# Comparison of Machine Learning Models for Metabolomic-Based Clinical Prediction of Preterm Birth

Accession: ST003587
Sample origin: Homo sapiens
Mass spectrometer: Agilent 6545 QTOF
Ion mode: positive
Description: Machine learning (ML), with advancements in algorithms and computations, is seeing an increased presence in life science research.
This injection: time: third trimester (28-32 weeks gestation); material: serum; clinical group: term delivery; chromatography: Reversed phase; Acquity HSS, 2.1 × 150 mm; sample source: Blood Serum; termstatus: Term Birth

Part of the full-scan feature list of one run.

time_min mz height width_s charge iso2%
8.20 285.064 1.4e3 4 - -
8.20 351.176 1.1e3 4 - -
8.20 383.173 8.8e2 3 - -
8.20 365.192 6.3e2 10 - -
8.20 101.950 1.5e3 54 - -
8.20 265.145 1.0e3 4 - -
8.20 244.637 6.7e2 4 - -
8.20 183.069 6.4e2 4 - -
8.21 472.301 4.5e3 3 1 -
8.21 353.156 2.7e3 4 1 -
8.21 450.320 2.0e3 3 1 -
8.21 179.143 1.7e3 4 - -
8.21 432.309 1.6e3 3 1 -
8.21 302.304 1.3e3 5 - -
8.21 219.135 1.2e3 4 - -
8.21 224.095 8.9e2 4 - -
8.21 373.218 8.7e2 5 - -
8.21 230.112 8.4e2 4 - -
8.21 608.874 6.8e2 11 2 -
8.21 414.298 1.8e3 3 1 -
8.21 265.176 1.0e3 6 - -
8.21 347.265 8.5e2 3 - -
8.21 192.138 6.2e2 5 - -
8.22 630.385 1.0e3 10 2 -
8.22 439.191 8.3e2 4 - -
8.22 421.181 1.6e3 4 1 -
8.22 437.176 9.0e2 4 - -
8.23 299.146 3.1e3 4 1 -
8.23 255.098 1.5e3 3 - -
8.23 586.359 1.2e3 10 - -
8.24 233.151 2.2e3 4 1 -
8.25 240.120 1.8e3 5 1 20
8.25 248.162 1.0e3 5 - -
8.25 213.148 1.4e3 4 - -
8.25 155.570 1.2e3 4 - -
8.25 608.372 9.8e2 11 - -
8.25 586.861 7.3e2 11 - -
8.25 196.591 6.3e2 4 - -
8.26 253.140 2.6e3 4 1 -
8.26 343.207 1.8e3 4 - -
8.26 275.122 1.8e3 4 - -
8.26 176.143 1.1e3 4 - -
8.27 387.178 2.6e3 4 1 -
8.27 404.205 2.2e3 3 - -
8.27 564.848 7.7e2 10 - -
8.27 425.134 1.3e3 3 1 -
8.27 189.091 7.8e2 3 - -
8.27 418.252 7.1e2 12 - -
8.27 432.237 6.4e2 4 - -
8.28 359.181 3.3e3 9 - -
8.28 564.346 1.3e3 11 - -
8.28 295.150 1.2e3 6 - -
8.28 349.161 8.5e2 12 - -
8.29 207.135 2.3e3 4 1 -
8.29 291.205 6.3e2 3 - -
8.30 347.180 1.1e3 4 - -
8.30 360.184 6.7e2 8 - -
8.30 303.216 3.9e3 4 1 -
8.30 335.182 2.9e3 5 1 -
8.30 259.129 1.5e3 8 - -
8.30 171.085 1.0e3 4 - -
8.30 396.239 8.5e2 10 - -
8.31 285.205 4.5e3 3 1 -
8.31 262.177 2.3e3 4 - -
8.31 191.598 1.6e3 4 2 -
8.31 542.835 9.7e2 9 - -
8.31 374.226 9.5e2 9 - -
8.32 520.320 1.5e3 11 2 -
8.32 341.168 1.1e3 5 - -
8.32 96.960 7.8e2 85 - -
8.33 158.962 4.5e3 131 - -
8.33 379.171 1.9e3 5 1 -
8.34 542.333 1.5e3 11 - -
8.35 393.187 5.1e3 4 1 -
8.35 498.307 1.5e3 10 - -
8.35 126.075 7.8e2 3 - -
8.36 309.130 4.5e3 4 - -
8.36 637.410 1.9e3 14 1 -
8.36 681.436 1.1e3 13 1 -
8.36 476.294 1.2e3 11 2 -
8.36 498.809 7.8e2 8 - -
8.36 313.159 6.3e2 5 - -
8.37 309.166 1.3e3 14 - -
8.37 235.130 7.8e2 6 - -
8.38 255.156 1.8e3 3 - -
8.38 316.283 1.5e3 3 - -
8.38 224.604 1.1e3 4 - -
8.38 279.192 9.7e2 10 - -
8.38 251.162 8.4e2 4 - -
8.38 476.184 8.3e2 3 - -
8.38 204.091 3.2e3 3 2 -
8.38 381.150 9.0e2 19 - -
8.38 452.187 7.2e2 4 - -
8.38 221.116 6.2e2 4 - -
8.39 759.427 4.5e3 2 1 8
8.39 351.215 4.1e3 3 1 -
8.39 341.119 3.5e3 3 1 -
8.39 386.252 3.5e3 3 1 -
8.39 593.385 2.6e3 12 1 -
8.39 333.166 2.3e3 4 1 -
8.39 453.180 6.8e2 4 - -
8.40 244.637 1.5e3 4 - -
8.40 407.202 1.5e3 7 - -
8.40 265.150 1.7e3 5 2 -
8.41 432.309 3.3e3 3 1 -
8.41 494.283 1.1e3 3 1 -
8.41 488.267 9.9e2 4 - -
8.41 469.291 6.4e2 3 2 -
8.41 121.028 1.3e3 4 - -
8.41 315.135 1.1e3 4 2 -
8.41 181.038 1.0e3 5 - -
8.41 454.281 9.4e2 11 2 -
8.42 172.052 1.9e3 4 2 -
8.42 137.523 1.9e3 4 - -
8.42 324.037 1.5e3 4 - -
8.42 114.502 1.4e3 5 - -
8.42 355.681 1.2e3 3 2 -
8.42 340.022 1.1e3 4 - -
8.42 182.036 6.5e2 2 - -
8.42 242.069 4.4e3 3 2 -
8.42 269.171 2.1e3 5 - -
8.42 531.218 1.8e3 3 1 -
8.42 353.113 1.0e3 2 2 -
8.42 463.230 7.2e2 3 - -
8.43 275.161 1.8e3 12 - -
8.43 93.989 1.3e3 5 - -
8.43 299.182 3.2e3 4 1 -
8.44 549.359 3.8e3 11 - -
8.44 209.117 8.6e2 4 - -
8.44 379.207 7.2e2 5 - -
8.45 251.127 1.2e3 5 - -
8.45 432.268 7.6e2 10 2 -
8.46 550.362 1.0e3 11 - -
8.47 505.333 4.4e3 11 1 -
8.47 500.377 6.6e2 10 - -
8.48 157.549 6.9e2 3 - -
8.48 439.228 2.3e3 5 1 -
8.49 272.293 1.2e3 4 - -
8.50 319.150 2.5e3 4 1 -
8.50 411.197 7.2e2 6 - -
8.50 456.351 6.9e2 9 - -
8.51 337.160 1.0e3 5 - -
8.51 462.310 1.2e3 10 - -
8.53 153.127 7.8e2 4 - -
8.53 171.138 7.0e2 4 - -
8.53 193.121 6.5e2 3 - -
8.53 332.314 6.6e2 4 - -
8.54 369.226 3.9e3 4 1 -
8.54 209.153 3.2e3 4 1 -
8.54 231.135 1.7e3 4 - -
8.54 335.218 9.3e2 5 1 -
8.54 253.119 8.1e2 4 - -
8.54 121.089 2.7e3 4 - -
8.54 331.150 2.4e3 3 1 -
8.54 306.203 1.6e3 3 - -
8.54 213.096 1.5e3 4 2 -
8.55 330.299 9.6e2 4 - -
8.55 233.608 8.9e2 4 - -
8.56 122.096 2.2e3 5 - -
8.56 659.407 6.3e2 11 - -
8.56 269.208 7.7e2 4 - -
8.56 483.255 6.7e2 9 - -
8.57 297.177 1.8e3 4 1 -
8.57 303.156 1.4e3 4 - -
8.58 445.198 1.3e3 11 - -
8.58 491.298 8.6e2 18 2 -
8.59 186.185 2.5e3 4 - -
8.59 321.166 2.0e3 4 1 -
8.59 335.181 1.3e3 8 1 -
8.60 415.210 1.5e3 4 1 -
8.60 453.166 6.8e2 4 - -
8.61 615.380 9.9e2 9 - -
8.62 207.136 1.2e3 4 - -
8.62 405.186 9.3e2 5 - -
8.62 286.143 9.2e2 4 - -
8.62 513.312 6.3e2 13 - -
8.62 347.181 3.3e3 3 1 -
8.62 308.124 1.5e3 4 1 -
8.62 195.583 1.5e3 4 - -
8.62 473.144 6.3e2 8 - -
8.63 305.171 8.9e2 9 - -
8.63 315.155 1.3e3 5 1 -
8.63 379.207 7.9e2 4 - -
8.63 593.868 7.3e2 9 - -
8.64 277.140 1.2e3 9 - -
8.64 261.146 1.1e3 5 - -
8.64 352.983 9.0e2 4 - -
8.64 571.855 7.2e2 11 - -
8.65 272.294 1.5e3 4 - -
8.65 273.145 4.2e3 3 1 -
8.65 252.122 1.2e3 5 - -
8.65 329.003 1.1e3 5 - -
8.66 348.988 3.3e3 4 - -
8.66 350.986 3.1e3 4 1 -
8.66 317.134 2.9e3 3 1 -
8.66 251.163 2.5e3 3 1 -
8.66 239.124 2.2e3 3 - -
8.66 289.176 1.8e3 3 1 -
8.66 128.951 1.7e3 87 - -
8.66 332.315 1.5e3 4 - -
8.66 327.006 1.1e3 5 - -
8.66 98.984 1.0e3 5 - -
8.66 135.080 8.7e2 4 - -
8.66 447.774 6.7e2 11 - -
8.66 165.572 6.6e2 4 - -
8.67 469.286 1.0e3 14 2 -
8.67 417.223 6.3e2 4 - -
8.67 407.202 1.5e3 5 1 -
8.67 571.354 1.1e3 10 - -
8.67 325.197 6.3e2 4 - -
8.68 255.194 7.0e2 6 - -
8.69 269.171 1.8e3 4 - -
8.69 373.254 1.5e3 6 - -
8.69 339.212 8.7e2 5 - -
8.69 345.202 1.5e3 6 1 -
8.69 447.273 1.3e3 14 - -
8.69 327.155 1.0e3 5 - -
8.69 390.142 6.4e2 4 - -
8.70 184.591 3.2e3 4 2 -
8.70 334.258 1.4e3 4 - -
8.70 549.343 9.9e2 11 - -
8.70 396.159 7.2e2 3 - -
8.70 271.189 2.7e3 3 1 -
8.70 359.145 2.5e3 7 1 -
8.70 164.077 1.7e3 4 - -
8.70 425.260 1.7e3 13 2 -
8.70 373.152 1.3e3 3 - -
8.70 241.074 8.0e2 4 - -
8.70 125.096 6.4e2 3 - -
8.70 185.116 6.3e2 4 - -
8.71 257.174 3.4e3 4 1 -
8.71 220.619 6.9e2 4 - -
8.72 200.106 3.3e3 4 2 -
8.72 517.275 1.8e3 4 1 -
8.72 406.314 8.7e2 4 - -
8.72 445.207 8.2e2 3 - -
8.72 341.171 1.9e3 5 - -
8.73 265.140 2.0e3 4 - -
8.74 330.299 1.5e3 5 1 -
8.74 186.185 7.0e2 4 - -
8.74 293.134 7.3e2 4 - -
8.75 221.151 4.4e3 7 - -
8.75 363.176 1.5e3 6 1 -
8.75 195.583 1.2e3 4 - -
8.75 316.187 8.6e2 6 - -
8.75 403.247 2.2e3 12 - -
8.75 235.167 1.6e3 6 - -
8.76 527.328 9.6e2 10 2 -
8.77 188.070 8.8e2 4 - -
8.77 379.171 1.2e3 5 - -
8.77 381.736 6.7e2 12 - -
8.78 237.145 1.1e3 7 - -
8.78 403.748 8.1e2 10 - -
8.80 142.976 1.0e3 76 - -
8.80 505.316 9.2e2 9 - -
8.80 381.234 1.7e3 13 - -
8.80 186.956 1.2e3 84 - -
8.81 329.228 4.8e3 5 1 -
8.81 398.240 3.6e3 3 1 -
8.81 369.226 1.2e3 4 - -
8.81 351.214 1.1e3 4 - -
8.81 313.164 9.0e2 5 - -
8.81 468.306 8.6e2 5 - -
8.81 407.181 8.0e2 4 - -
8.81 295.152 9.1e2 4 - -
8.82 386.252 1.2e3 4 - -
8.82 167.078 6.2e2 4 - -
8.83 283.129 4.6e3 4 1 -
8.83 412.319 2.9e3 5 1 -
8.83 695.453 2.5e3 12 1 -
8.83 453.244 2.4e3 3 1 -
8.83 739.479 1.1e3 11 - -
8.83 431.261 8.2e2 5 - -
8.84 163.585 1.7e3 4 - -
8.85 777.392 2.2e3 3 1 -
8.85 432.250 1.4e3 4 1 -
8.85 331.141 7.4e2 5 - -
8.85 483.301 7.1e2 10 2 -
8.85 160.562 1.7e3 4 2 -
8.85 254.100 1.6e3 4 2 -
8.85 279.156 1.5e3 6 - -
8.85 335.145 1.1e3 11 - -
8.85 823.375 1.1e3 3 1 -
8.85 404.218 8.6e2 4 1 -
8.86 339.213 4.8e3 3 1 -
8.86 172.170 2.1e3 4 - -
8.86 233.586 2.0e3 4 2 -
8.86 795.359 1.4e3 3 1 -
8.86 181.075 1.1e3 4 - -
8.86 234.149 7.1e2 5 - -
8.89 652.430 1.2e3 11 1 -
8.89 81.520 7.0e2 42 - -
8.90 651.427 3.8e3 11 - -
8.90 564.346 8.3e2 13 - -
8.91 449.213 1.8e3 4 1 -
8.92 319.187 2.0e3 11 1 -
8.92 335.182 1.4e3 5 - -
8.92 305.171 7.6e2 5 - -
8.93 316.187 2.4e3 4 - -
8.93 247.166 2.0e3 5 1 -
8.93 359.218 1.9e3 4 1 -
8.93 317.171 1.0e3 6 - -
8.93 281.172 8.5e2 5 - -
8.93 351.176 8.3e2 5 - -
8.93 285.106 3.6e3 3 1 -
8.93 267.156 1.2e3 4 - -
8.93 347.145 1.0e3 3 - -
8.93 251.198 9.9e2 5 - -
8.94 369.127 4.9e3 2 1 -
8.94 289.138 2.2e3 3 1 -
8.94 483.255 7.2e2 3 - -
8.94 247.129 6.6e2 5 - -
8.94 569.327 2.5e3 3 1 -
8.94 271.086 1.9e3 5 - -
8.94 336.178 1.2e3 4 - -
8.94 437.113 9.1e2 2 - -
8.94 501.175 7.8e2 3 - -
8.94 396.240 7.4e2 3 - -
8.94 299.104 6.8e2 4 - -
8.94 353.093 6.7e2 3 - -
8.94 220.934 6.6e2 3 - -
8.95 226.951 3.8e3 2 - -
8.95 353.132 2.7e3 3 1 -
8.95 299.080 2.7e3 5 1 -
8.95 345.166 2.3e3 4 - -
8.95 90.976 2.1e3 3 - -
8.95 238.111 1.8e3 4 - -
8.95 197.085 1.8e3 4 - -
8.95 297.109 1.7e3 4 - -
8.95 380.255 1.6e3 6 1 -
8.95 285.146 1.4e3 4 - -
8.95 203.101 1.3e3 3 - -
8.95 244.128 1.2e3 4 - -
8.95 341.157 1.1e3 6 - -
8.95 243.942 9.4e2 2 - -
8.95 284.116 8.4e2 4 - -
8.95 288.921 8.1e2 2 - -
8.95 519.252 7.3e2 4 - -
8.95 333.058 6.5e2 2 - -
8.95 265.072 6.3e2 2 - -
8.95 447.194 1.7e3 3 1 -
8.95 608.403 1.4e3 10 - -
8.95 327.192 1.4e3 6 1 -
8.95 243.090 9.6e2 3 - -
8.95 357.202 8.6e2 4 - -
8.95 644.401 6.8e2 10 - -
8.95 421.119 6.4e2 2 - -
8.96 241.177 4.5e3 4 1 -
8.96 341.132 7.2e2 3 - -
8.96 278.208 1.8e3 7 1 -
8.96 153.127 6.9e2 4 - -
8.96 602.445 6.8e2 12 - -
8.97 607.401 4.7e3 11 - -
8.97 235.166 2.9e3 6 1 -
8.97 319.150 1.4e3 3 - -
8.97 353.192 1.3e3 5 1 -
8.97 465.243 1.2e3 2 - -
8.97 420.257 1.1e3 3 - -
8.97 623.340 9.2e2 4 1 -
8.97 465.208 7.9e2 6 - -
8.97 191.179 1.4e3 4 - -
8.97 645.322 1.1e3 3 1 -
8.97 249.182 6.5e2 4 - -
8.98 209.190 3.7e3 4 1 -
8.99 505.179 6.6e2 3 - -
8.99 183.080 6.5e2 4 - -
9.00 119.085 2.6e3 4 - -
9.00 518.324 7.9e2 4 - -
9.00 227.083 1.9e3 5 2 -
9.00 846.440 1.3e3 3 1 -
9.00 135.080 1.1e3 3 - -
9.00 247.596 9.5e2 4 - -
9.00 622.388 6.3e2 13 2 -
9.01 234.148 5.0e3 3 - -
9.01 281.137 1.1e3 4 - -
9.01 285.203 8.8e2 4 - -
9.01 363.176 7.8e2 12 - -
9.01 458.251 6.6e2 3 - -
9.01 253.631 1.9e3 4 - -
9.01 520.320 1.5e3 12 2 -
9.01 188.143 9.3e2 4 - -
9.01 469.238 6.8e2 4 - -
9.01 495.829 6.5e2 13 - -
9.02 490.289 2.5e3 4 1 -
9.04 498.307 2.0e3 13 2 -
9.04 311.160 6.8e2 6 - -
9.04 600.375 6.3e2 11 - -
9.04 805.412 3.7e3 3 1 16
9.04 393.222 2.8e3 6 1 -
9.04 379.171 1.8e3 5 1 -
9.04 569.327 1.4e3 4 1 -
9.05 186.185 3.6e3 5 1 -
9.05 369.226 1.9e3 4 1 -
9.05 542.331 1.2e3 14 1 -
9.05 224.603 8.1e2 4 - -
9.05 558.419 7.8e2 11 - -
9.06 212.201 1.6e3 4 - -
9.06 473.817 9.5e2 12 - -
9.07 224.143 1.6e3 4 1 -
9.07 239.161 9.7e2 4 - -
